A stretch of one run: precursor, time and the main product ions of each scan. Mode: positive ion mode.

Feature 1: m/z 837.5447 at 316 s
<peaks>
429.2591:999,
430.2628:242,
431.2737:270,
432.2754:54
</peaks>

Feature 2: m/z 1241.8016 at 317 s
<peaks>
407.2812:82,
424.3032:240,
426.3174:63,
429.2592:533,
430.2606:138,
831.5880:53,
835.5344:999,
836.5334:479,
837.5445:298,
838.5572:72
</peaks>

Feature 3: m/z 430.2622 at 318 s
<peaks>
85.0329:406,
110.1097:318,
119.0870:320,
133.1045:567,
137.0960:354,
145.1034:525,
147.1198:356,
173.1310:543,
428.3036:287,
430.2613:999
</peaks>

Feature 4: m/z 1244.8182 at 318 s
<peaks>
353.2407:53,
424.3064:90,
429.2627:999,
430.2610:287,
431.2714:177,
835.5309:975,
836.5367:611,
837.5468:349,
838.5458:179,
839.5669:94
</peaks>

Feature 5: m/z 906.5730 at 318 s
<peaks>
429.2592:87,
464.2776:999,
465.2816:175,
466.2844:89,
482.2923:331,
483.2906:146,
498.2821:114,
500.3015:361,
501.3057:121,
502.2909:110
</peaks>

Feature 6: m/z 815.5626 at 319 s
<peaks>
353.2459:999,
354.2516:272,
355.2597:878,
371.2563:853,
372.2593:202,
373.2731:784,
389.2702:483,
390.2695:253,
391.2805:314,
407.2771:357
</peaks>

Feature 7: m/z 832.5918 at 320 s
<peaks>
353.2460:226,
355.2614:227,
371.2561:232,
373.2715:999,
374.2760:217,
389.2648:144,
391.2834:107,
424.3027:70,
426.3202:174,
429.2577:161
</peaks>

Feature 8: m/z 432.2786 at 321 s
<peaks>
93.0749:114,
114.0570:113,
133.0981:171,
147.1220:120,
172.1196:262,
202.1029:104,
246.1569:123,
375.1742:129,
430.2636:178,
432.2825:999
</peaks>

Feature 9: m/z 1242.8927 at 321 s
<peaks>
373.2718:334,
374.2753:83,
426.3195:719,
427.3231:190,
817.5814:999,
818.5849:533,
819.5883:148,
834.6070:222,
835.6113:118,
839.5632:93
</peaks>

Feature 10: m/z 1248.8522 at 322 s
<peaks>
426.3206:243,
427.3226:194,
431.2746:300,
817.5840:125,
818.5853:316,
819.5892:269,
836.6147:106,
839.5636:999,
840.5687:528,
841.5693:166
</peaks>

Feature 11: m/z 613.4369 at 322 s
<peaks>
261.1892:44,
337.2448:45,
355.2632:869,
356.2653:235,
373.2719:999,
374.2759:260,
375.2800:53,
391.2817:83
</peaks>

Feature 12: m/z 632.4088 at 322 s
<peaks>
337.2491:60,
355.2627:999,
356.2667:259,
373.2339:42,
373.2762:419,
374.2806:71,
391.2895:46,
447.2277:77,
465.2497:162,
466.2477:47
</peaks>

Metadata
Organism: Mus musculus
Acquired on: maXis 4G
Study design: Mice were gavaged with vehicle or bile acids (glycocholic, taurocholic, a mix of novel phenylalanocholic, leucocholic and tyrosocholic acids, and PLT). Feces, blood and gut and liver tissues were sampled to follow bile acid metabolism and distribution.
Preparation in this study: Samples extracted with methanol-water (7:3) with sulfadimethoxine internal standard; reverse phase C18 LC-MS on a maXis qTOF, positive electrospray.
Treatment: taurocholic acid gavage
Extract: methanol-water (7:3)
Material: ileum
Data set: Bile acids gavage experiment
Accession: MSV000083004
